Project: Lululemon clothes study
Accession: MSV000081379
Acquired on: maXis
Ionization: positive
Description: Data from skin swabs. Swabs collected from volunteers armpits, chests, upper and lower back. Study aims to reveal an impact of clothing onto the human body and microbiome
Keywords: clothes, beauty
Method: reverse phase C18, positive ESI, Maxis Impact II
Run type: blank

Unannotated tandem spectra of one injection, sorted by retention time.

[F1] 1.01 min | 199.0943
[98.0261(100) / 121.1034(118) / 123.0434(133) / 129.0583(78) / 139.1132(89) / 147.0764(111) / 158.9554(100) / 165.0871(122) / 175.1170(104) / 179.8447(89) / 181.0849(152) / 181.1218(81) / 182.0862(174) / 199.0923(999)]

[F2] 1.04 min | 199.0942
[121.0684(86) / 163.0820(105) / 181.0834(121) / 182.0682(78) / 183.0692(74) / 183.1015(203) / 187.0489(164) / 188.0689(148) / 199.0932(999)]

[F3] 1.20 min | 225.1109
[101.1081(300) / 105.0280(318) / 127.1109(256) / 143.1088(371) / 144.0179(195) / 149.1315(177) / 167.1095(212) / 206.0453(177) / 208.0713(239) / 209.1644(195) / 219.7796(124) / 223.0570(159) / 223.0927(239) / 225.1071(999)]

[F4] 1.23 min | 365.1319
[167.0579(176) / 167.0760(151) / 169.1183(210) / 173.1511(176) / 209.0721(151) / 233.0682(285) / 244.0982(160) / 245.0886(134) / 303.0801(185) / 323.3360(294) / 345.1159(160) / 349.1379(168) / 351.2360(201) / 365.1358(999)]

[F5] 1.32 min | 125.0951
[107.0841(240) / 125.0965(999)]

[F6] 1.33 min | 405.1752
[143.9725(182) / 181.0512(197) / 199.0593(174) / 217.0768(303) / 236.0880(182) / 245.0703(999) / 245.2135(182) / 247.0725(189) / 263.0789(250) / 264.0858(197) / 327.1000(197) / 341.1284(235) / 359.1795(197) / 405.1764(265)]

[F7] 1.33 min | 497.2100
[167.0723(231) / 183.0961(175) / 201.0393(156) / 263.0818(106) / 299.0100(119) / 335.2505(231) / 336.2029(119) / 337.1031(999) / 338.1033(331) / 338.9618(94) / 340.3564(137) / 415.0596(119) / 449.0842(169) / 453.2975(156)]

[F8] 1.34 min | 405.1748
[132.0434(252) / 199.0616(414) / 200.0687(211) / 217.0745(609) / 234.0675(333) / 243.0567(227) / 244.0481(227) / 245.0648(999) / 263.0766(366) / 271.0874(211) / 293.1737(211) / 341.1609(284) / 359.1734(471) / 359.3625(195)]

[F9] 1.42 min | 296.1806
[123.0398(147) / 136.0742(147) / 162.1374(95) / 179.1031(100) / 183.1000(999) / 184.1054(147) / 221.0481(74) / 250.0491(174) / 277.1714(121) / 278.1237(100) / 279.1509(200) / 280.1500(63)]

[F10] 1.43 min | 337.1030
[120.0822(150) / 135.1141(169) / 181.0780(132) / 193.1000(120) / 206.0903(150) / 218.0824(126) / 224.0546(144) / 245.2229(132) / 246.0688(180) / 297.0092(84) / 318.2998(144) / 319.1637(144) / 334.0811(72) / 337.1025(999)]

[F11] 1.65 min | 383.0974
[97.0624(239) / 115.0748(198) / 151.0788(248) / 183.0801(305) / 183.1017(248) / 223.0751(281) / 225.1133(231) / 227.1177(231) / 250.1217(289) / 287.0959(264) / 329.0662(289) / 338.1743(182) / 367.2856(182) / 383.0970(999)]

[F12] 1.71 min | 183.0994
[97.9669(122) / 119.0847(161) / 125.0593(148) / 126.0646(180) / 141.9583(148) / 159.9286(116) / 159.9647(316) / 160.9704(187) / 165.0333(193) / 165.0513(161) / 165.0869(155) / 167.0581(187) / 177.9826(206) / 183.1020(999)]

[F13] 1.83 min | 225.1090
[99.0837(310) / 109.1039(181) / 151.0784(190) / 163.1148(301) / 163.1454(276) / 191.1430(301) / 207.0898(121) / 209.1507(336) / 225.1076(999)]

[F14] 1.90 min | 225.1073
[151.0735(870) / 152.0542(935) / 165.1268(709) / 180.8233(870) / 183.1714(838) / 183.9971(999) / 189.0449(774) / 189.1325(999) / 207.0956(548) / 209.1181(644)]

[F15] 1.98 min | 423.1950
[123.0427(379) / 129.1035(209) / 140.0402(190) / 165.0571(215) / 179.0497(202) / 187.0951(183) / 193.0612(196) / 207.1006(190) / 223.0939(999) / 225.1093(253) / 291.0884(670) / 292.0854(253) / 387.1722(209) / 421.2332(196)]

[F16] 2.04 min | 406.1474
[104.0773(193) / 114.1005(234) / 129.0945(282) / 139.0405(193) / 148.0465(214) / 151.0423(207) / 176.0935(241) / 233.0845(220) / 234.0759(227) / 285.1117(179) / 292.0808(186) / 303.0859(999) / 304.0877(234) / 325.1186(200)]

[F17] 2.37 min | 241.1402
[143.1040(209) / 151.0492(216) / 163.0718(268) / 167.0503(246) / 168.0764(194) / 171.1107(201) / 176.0828(253) / 177.0911(201) / 178.0916(261) / 181.1208(216) / 204.0492(253) / 221.0628(209) / 223.1297(246) / 241.1399(999)]

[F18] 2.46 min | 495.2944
[205.0804(93) / 237.1050(98) / 250.0742(86) / 252.1191(83) / 268.1613(76) / 368.1828(91) / 376.2280(81) / 377.1865(100) / 421.2060(129) / 466.2734(91) / 467.2697(98) / 467.3502(100) / 493.2731(126) / 495.2941(999)]

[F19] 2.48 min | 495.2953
[115.0790(95) / 123.0420(95) / 178.0723(89) / 223.0914(103) / 225.0992(97) / 238.0904(86) / 253.0839(100) / 269.1340(117) / 283.1555(345) / 299.1410(103) / 365.1626(89) / 466.2650(103) / 467.2888(95) / 495.2974(999)]

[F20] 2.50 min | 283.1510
[80.0520(86) / 131.1094(114) / 172.0587(80) / 179.0871(75) / 181.0727(80) / 201.1184(83) / 207.1022(78) / 211.0987(94) / 221.1192(114) / 248.1350(80) / 261.0669(83) / 265.1425(183) / 266.1424(105) / 283.1502(999)]

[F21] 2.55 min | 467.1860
[100.0477(117) / 139.0266(125) / 184.0714(121) / 239.1243(205) / 252.1268(134) / 267.1907(134) / 269.1507(163) / 283.1518(238) / 285.0717(130) / 306.1360(121) / 323.1434(138) / 405.1595(125) / 448.2581(134) / 467.1898(999)]

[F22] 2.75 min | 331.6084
[149.0601(999) / 167.0684(230) / 191.1017(208) / 208.0887(208) / 209.1213(230) / 214.9879(208) / 221.0836(280) / 237.0932(611) / 239.1086(216) / 277.1316(237) / 291.0369(244) / 297.1476(273) / 313.1479(237) / 315.1773(251)]

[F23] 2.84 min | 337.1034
[99.0401(149) / 116.1130(188) / 123.1147(214) / 155.0451(149) / 190.0319(201) / 223.1341(169) / 243.1096(208) / 291.0568(188) / 303.1147(188) / 317.1669(175) / 319.1917(175) / 332.1869(169) / 335.1824(221) / 337.1051(999)]

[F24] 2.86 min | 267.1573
[99.0441(224) / 109.0999(118) / 125.0648(118) / 129.0650(132) / 167.1096(151) / 171.1210(125) / 173.1002(169) / 187.0814(118) / 203.0773(129) / 205.1201(121) / 249.1118(999) / 250.1146(257) / 251.1630(231) / 267.1554(580)]

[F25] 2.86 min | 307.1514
[99.0401(250) / 99.0798(338) / 109.0624(210) / 166.1301(290) / 195.0530(234) / 216.0958(250) / 220.8851(354) / 248.0187(250) / 249.1112(210) / 261.0699(274) / 265.0752(226) / 266.0780(210) / 267.0795(306) / 307.1505(999)]

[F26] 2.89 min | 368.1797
[95.0967(164) / 112.0507(169) / 155.1125(199) / 157.1255(164) / 162.0412(169) / 218.1292(313) / 219.1346(184) / 230.1652(199) / 236.1412(999) / 309.1743(194) / 317.1749(189) / 325.9669(239) / 333.1961(164) / 336.6819(179)]

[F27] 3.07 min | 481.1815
[137.0583(999) / 138.0654(315) / 151.0445(324) / 159.0837(288) / 169.0513(306) / 272.0958(342) / 283.0967(405) / 285.1187(324) / 295.0830(288) / 297.1127(360) / 299.1172(288) / 306.1464(351) / 349.1498(306) / 433.1617(324)]

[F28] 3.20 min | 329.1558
[113.0902(85) / 131.0844(72) / 143.0994(89) / 149.0564(210) / 168.1024(69) / 171.1083(74) / 225.1561(78) / 255.0655(76) / 277.1948(72) / 285.1086(78) / 287.1297(83) / 295.1932(136) / 311.1264(105) / 329.1579(999)]

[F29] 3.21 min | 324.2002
[89.0550(731) / 113.0623(707) / 155.0926(999) / 161.0894(585) / 177.1258(707) / 182.0576(780) / 182.0845(707) / 200.1144(707) / 205.1205(658) / 223.1674(804) / 277.1848(682) / 289.1411(633) / 306.1812(877) / 307.1758(780)]

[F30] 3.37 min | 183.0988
[105.8605(125) / 109.0832(147) / 109.0978(152) / 121.0990(136) / 123.0827(163) / 123.1192(179) / 137.1321(136) / 142.0458(206) / 154.0945(147) / 156.1432(147) / 159.9738(141) / 160.0671(168) / 165.0947(119) / 183.1011(999)]

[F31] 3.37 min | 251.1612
[101.0600(111) / 159.0935(111) / 176.0643(107) / 183.2093(111) / 191.0327(130) / 193.1220(79) / 199.0618(75) / 232.1055(75) / 235.0883(107) / 235.1158(118) / 249.1396(99) / 251.1613(999)]

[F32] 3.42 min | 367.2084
[95.0460(169) / 155.0922(147) / 203.1056(153) / 205.1200(186) / 238.1915(191) / 240.1965(158) / 251.1220(491) / 281.0937(153) / 291.1602(197) / 309.1654(197) / 310.1904(175) / 365.1295(180) / 365.1952(775) / 367.2057(999)]

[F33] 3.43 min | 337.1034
[97.0641(205) / 115.0767(265) / 135.0838(222) / 139.1107(265) / 143.0515(213) / 143.0824(256) / 149.0633(256) / 290.1775(299) / 303.1613(213) / 319.1882(213) / 321.2068(239) / 335.1313(205) / 335.1810(666) / 337.1048(999)]

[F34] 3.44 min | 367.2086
[141.0979(302) / 168.0685(256) / 204.1543(279) / 233.1107(263) / 239.0960(310) / 251.1281(426) / 252.1286(356) / 265.1396(480) / 289.0728(372) / 309.1672(302) / 331.1925(310) / 351.2038(287) / 365.1873(325) / 367.2050(999)]

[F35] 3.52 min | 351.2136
[117.0894(107) / 123.0684(99) / 130.0943(111) / 159.1036(95) / 177.0911(87) / 187.0407(83) / 235.1740(91) / 263.1625(87) / 289.1046(127) / 317.1744(111) / 317.2098(107) / 333.2042(155) / 349.1977(337) / 351.2120(999)]

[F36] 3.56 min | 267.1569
[133.0986(318) / 165.1282(272) / 167.1020(236) / 169.0850(263) / 173.1017(263) / 183.0829(309) / 185.1257(245) / 191.1073(245) / 207.0932(272) / 233.1568(281) / 249.1045(300) / 250.1532(372) / 251.1531(300) / 267.1552(999)]

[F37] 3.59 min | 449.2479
[95.0774(397) / 109.0669(397) / 109.1002(835) / 185.0799(438) / 195.0564(410) / 195.1148(520) / 208.1466(465) / 218.1270(397) / 293.0932(493) / 413.9862(410) / 430.2257(410) / 431.2150(465) / 446.2665(493) / 449.2502(999)]

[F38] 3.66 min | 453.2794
[109.0627(118) / 151.0030(125) / 169.1213(118) / 181.0476(165) / 262.0948(153) / 278.2171(153) / 334.1544(121) / 348.1720(172) / 355.1480(200) / 435.2738(118) / 450.2210(125) / 451.2284(490) / 451.2672(470) / 453.2800(999)]

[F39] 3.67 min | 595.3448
[166.0893(95) / 184.0725(697) / 285.1624(121) / 307.1911(108) / 309.1668(97) / 321.9559(103) / 345.1785(436) / 346.1855(137) / 367.2094(218) / 398.1589(97) / 436.1930(97) / 470.2620(518) / 593.3328(145) / 595.3504(999)]

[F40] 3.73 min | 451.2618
[101.0502(134) / 133.0825(126) / 140.0663(138) / 149.0928(138) / 192.1466(150) / 221.0720(146) / 228.1122(130) / 261.1211(122) / 279.1526(122) / 335.1870(174) / 434.2486(138) / 449.2114(134) / 449.2548(174) / 451.2659(999)]

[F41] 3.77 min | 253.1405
[85.0270(976) / 107.0854(976) / 132.0643(674) / 135.1002(720) / 149.0952(743) / 164.1163(651) / 173.0990(627) / 187.0544(651) / 210.1276(558) / 217.1277(558) / 224.1451(999) / 234.0850(883) / 235.1344(674) / 253.1397(581)]

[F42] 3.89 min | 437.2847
[91.0562(173) / 101.0600(185) / 107.0873(173) / 117.0915(237) / 151.0760(196) / 159.1461(196) / 166.0735(202) / 198.1552(196) / 271.2123(191) / 420.1953(179) / 435.1728(271) / 435.2380(583) / 435.2717(797) / 437.2899(999)]

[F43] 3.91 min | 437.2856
[151.1130(222) / 173.1200(146) / 191.0825(151) / 197.1169(178) / 224.1263(133) / 255.1227(151) / 275.1439(169) / 277.1814(142) / 285.1858(155) / 318.0513(142) / 340.1878(138) / 387.2118(138) / 435.2371(262) / 437.2888(999)]

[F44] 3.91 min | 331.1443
[137.0587(364) / 149.0417(209) / 149.0601(999) / 151.1081(230) / 163.1203(203) / 175.1136(223) / 181.1210(216) / 209.2568(203) / 210.1508(196) / 251.1210(243) / 251.1655(506) / 278.1870(243) / 295.1521(230) / 316.0761(216)]

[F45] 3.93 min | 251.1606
[79.0485(63) / 85.0382(96) / 97.0978(88) / 127.0731(66) / 133.8464(38) / 135.1189(38) / 173.0914(40) / 215.0203(78) / 215.0612(81) / 232.1333(43) / 233.1540(43) / 235.1714(28) / 251.1634(999)]

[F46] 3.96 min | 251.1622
[99.0422(215) / 101.0601(177) / 109.0646(166) / 109.1395(144) / 110.9885(127) / 169.1211(127) / 175.1092(171) / 189.1384(132) / 191.1402(160) / 199.1070(193) / 215.0259(138) / 215.1456(215) / 233.1131(132) / 251.1596(999)]

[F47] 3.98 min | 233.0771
[142.0769(192) / 191.0880(128) / 212.0837(248) / 215.1282(184) / 219.0689(136) / 233.0766(999)]

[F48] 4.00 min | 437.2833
[111.1272(108) / 115.0855(127) / 137.0215(112) / 157.0931(131) / 161.0591(154) / 197.0779(116) / 211.1308(147) / 295.2173(166) / 316.2180(135) / 365.1897(116) / 390.2748(116) / 435.2347(320) / 435.2751(378) / 437.2870(999)]

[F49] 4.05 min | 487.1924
[126.0667(73) / 147.0835(120) / 177.0538(120) / 179.0656(82) / 185.0928(95) / 191.0700(111) / 237.0926(73) / 261.1135(115) / 265.0881(86) / 271.0915(91) / 325.1440(999) / 326.1484(244) / 467.2794(95) / 471.1937(77)]

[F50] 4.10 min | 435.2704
[149.0893(189) / 152.0963(103) / 213.1140(165) / 221.0720(103) / 227.1271(159) / 231.1242(165) / 235.1376(106) / 261.1090(106) / 361.0985(116) / 401.2210(318) / 419.2945(103) / 433.2515(139) / 433.3444(103) / 435.2682(999)]

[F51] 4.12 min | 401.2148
[95.0869(356) / 128.1189(245) / 173.0806(262) / 183.1097(271) / 195.1172(279) / 207.1791(254) / 249.0833(262) / 251.2126(271) / 282.1269(262) / 319.2315(271) / 321.1272(262) / 367.2536(356) / 373.1596(262) / 401.2143(999)]

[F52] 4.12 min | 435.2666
[180.0933(199) / 189.1096(226) / 197.0861(199) / 213.1098(360) / 227.1254(446) / 245.1384(483) / 377.2022(220) / 401.2168(569) / 402.2175(344) / 402.2542(188) / 419.2352(204) / 420.2164(247) / 433.2614(306) / 435.2641(999)]

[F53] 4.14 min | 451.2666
[113.0983(179) / 141.0527(179) / 145.1046(202) / 163.0969(185) / 164.0775(231) / 171.1015(248) / 195.0665(231) / 215.1304(185) / 301.1274(185) / 309.1685(231) / 433.2615(271) / 434.2529(323) / 449.2503(347) / 451.2646(999)]

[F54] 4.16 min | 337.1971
[113.0561(247) / 121.0661(257) / 129.0582(266) / 143.0944(276) / 147.0811(286) / 164.0778(238) / 169.1391(323) / 219.1393(305) / 302.2210(305) / 304.1247(342) / 320.2567(295) / 321.1625(238) / 335.1913(352) / 337.1977(999)]

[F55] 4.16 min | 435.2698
[123.0419(131) / 167.0747(165) / 175.0984(123) / 205.0830(123) / 211.0864(119) / 218.1058(140) / 219.1010(123) / 251.0734(119) / 319.1534(140) / 392.2317(123) / 399.2339(169) / 417.2513(123) / 433.2505(262) / 435.2729(999)]

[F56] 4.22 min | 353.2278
[95.0656(274) / 113.0966(282) / 133.1009(266) / 159.1163(234) / 163.0746(218) / 175.0829(210) / 179.0153(290) / 195.1062(234) / 252.1099(234) / 278.1505(234) / 333.2012(242) / 351.0875(242) / 351.2153(226) / 353.2290(999)]

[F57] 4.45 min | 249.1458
[99.0422(171) / 115.0876(333) / 202.1591(171) / 204.1432(222) / 218.1090(256) / 233.1293(239) / 233.1628(256) / 249.1443(999)]

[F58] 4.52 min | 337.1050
[175.1170(162) / 189.0917(225) / 211.1044(198) / 221.1014(234) / 245.0764(189) / 257.0889(252) / 275.2054(189) / 303.1706(270) / 317.2028(189) / 318.2038(234) / 319.1673(162) / 335.1684(180) / 335.2172(369) / 337.1036(999)]

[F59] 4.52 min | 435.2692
[109.0646(92) / 109.0999(107) / 170.0885(95) / 193.1332(95) / 207.1532(92) / 257.1177(104) / 277.1050(107) / 281.1174(92) / 378.1657(107) / 401.1599(92) / 417.2576(155) / 433.2170(134) / 433.2554(158) / 435.2726(999)]

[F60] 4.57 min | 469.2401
[109.0665(204) / 109.0998(191) / 165.0869(204) / 167.1094(223) / 185.0928(223) / 209.1671(276) / 217.1538(204) / 244.1199(204) / 283.1408(217) / 368.2396(243) / 405.2461(204) / 428.7292(197) / 467.2404(289) / 469.2372(999)]
